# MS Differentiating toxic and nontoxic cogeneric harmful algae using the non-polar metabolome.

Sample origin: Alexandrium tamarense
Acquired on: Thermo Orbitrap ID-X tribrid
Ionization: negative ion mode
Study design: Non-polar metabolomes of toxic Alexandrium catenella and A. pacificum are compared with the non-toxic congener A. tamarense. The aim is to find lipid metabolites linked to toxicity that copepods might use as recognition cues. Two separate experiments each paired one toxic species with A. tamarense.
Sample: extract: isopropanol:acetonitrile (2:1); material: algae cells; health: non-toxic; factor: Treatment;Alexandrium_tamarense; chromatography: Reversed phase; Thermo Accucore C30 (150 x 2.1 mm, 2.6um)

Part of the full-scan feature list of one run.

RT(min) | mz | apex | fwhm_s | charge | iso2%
0.88 | 509.165 | 1.8e5 | 7 | - | -
0.88 | 349.165 | 1.8e5 | 5 | - | -
0.88 | 385.151 | 1.7e5 | 6 | - | -
0.88 | 407.103 | 1.7e5 | 6 | - | -
0.88 | 429.169 | 1.7e5 | 8 | - | -
0.88 | 497.335 | 1.7e5 | 8 | - | -
0.88 | 355.131 | 1.7e5 | 9 | - | -
0.88 | 357.155 | 1.6e5 | 8 | - | -
0.88 | 355.140 | 1.6e5 | 9 | - | -
0.88 | 357.147 | 1.6e5 | 11 | - | -
0.88 | 383.171 | 1.6e5 | 7 | - | -
0.88 | 365.160 | 1.6e5 | 7 | - | -
0.88 | 203.799 | 1.6e5 | 5 | - | -
0.88 | 287.114 | 1.6e5 | 7 | - | -
0.88 | 463.175 | 1.5e5 | 7 | - | -
0.88 | 225.113 | 1.5e5 | 6 | - | -
0.88 | 273.125 | 1.5e5 | 6 | - | -
0.88 | 379.140 | 1.4e5 | 6 | - | -
0.88 | 449.195 | 1.4e5 | 6 | - | -
0.88 | 311.114 | 1.4e5 | 7 | - | -
0.88 | 434.159 | 1.4e5 | 8 | - | -
0.88 | 263.129 | 1.4e5 | 15 | - | -
0.88 | 341.160 | 1.4e5 | 9 | - | -
0.88 | 477.190 | 1.3e5 | 9 | - | -
0.88 | 559.231 | 1.3e5 | 7 | - | -
0.88 | 169.087 | 1.3e5 | 8 | - | -
0.88 | 275.129 | 1.3e5 | 8 | - | -
0.88 | 377.160 | 1.2e5 | 7 | - | -
0.88 | 363.145 | 1.2e5 | 7 | - | -
0.88 | 1523.000 | 1.2e5 | 4 | - | -
0.88 | 449.159 | 1.2e5 | 6 | - | -
0.88 | 386.169 | 1.2e5 | 7 | - | -
0.88 | 243.756 | 1.2e5 | 7 | - | -
0.88 | 783.292 | 1.2e5 | 9 | - | -
0.88 | 425.132 | 1.1e5 | 4 | - | -
0.88 | 417.132 | 1.1e5 | 9 | - | -
0.88 | 435.143 | 1.1e5 | 8 | - | -
0.88 | 717.323 | 1.1e5 | 3 | - | -
0.88 | 283.119 | 1.1e5 | 8 | - | -
0.88 | 333.134 | 1.1e5 | 8 | - | -
